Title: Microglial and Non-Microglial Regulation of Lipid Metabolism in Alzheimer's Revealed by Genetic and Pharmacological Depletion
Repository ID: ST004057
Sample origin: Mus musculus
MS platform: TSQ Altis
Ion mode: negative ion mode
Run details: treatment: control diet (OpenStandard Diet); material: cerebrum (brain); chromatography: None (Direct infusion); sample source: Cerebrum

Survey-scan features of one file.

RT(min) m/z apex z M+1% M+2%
0.04 634.6 2.1e4 - - -
0.04 957.9 1.8e4 - - -
0.05 824.1 2.6e4 - - -
0.05 991.4 1.4e4 - - -
0.05 999.5 1.1e4 - - -
0.07 960.4 3.0e4 - - -
0.07 815.6 2.2e4 - - -
0.07 695.7 1.7e4 - - -
0.07 981.0 1.1e4 - - -
0.08 854.1 2.5e4 - - -
0.08 817.5 2.4e4 - - -
0.08 627.4 1.8e4 - - -
0.08 622.4 1.7e4 - - -
0.09 880.9 3.2e4 - - -
0.09 857.4 3.1e4 - - -
0.09 918.1 2.3e4 - - -
0.09 942.3 2.3e4 - - -
0.09 672.5 2.0e4 - - -
0.09 997.6 1.9e4 - - -
0.11 841.2 2.3e4 - - -
0.11 743.3 2.2e4 - - -
0.11 874.2 2.1e4 - - -
0.11 689.1 1.5e4 - - -
0.11 798.8 1.5e4 - - -
0.12 716.6 3.4e4 - - -
0.12 872.4 3.3e4 - - -
0.12 604.5 2.6e4 - - -
0.12 626.0 1.9e4 - - -
0.12 868.2 1.6e4 - - -
0.13 963.5 3.8e4 - - -
0.13 842.4 3.1e4 - - -
0.13 634.8 2.4e4 - - -
0.13 669.4 2.3e4 - - -
0.13 735.5 2.0e4 - - -
0.13 996.3 1.9e4 - - -
0.13 951.8 1.7e4 - - -
0.13 931.2 1.7e4 - - -
0.15 612.6 2.8e4 - - -
0.15 869.8 2.7e4 - - -
0.15 658.1 2.6e4 - - -
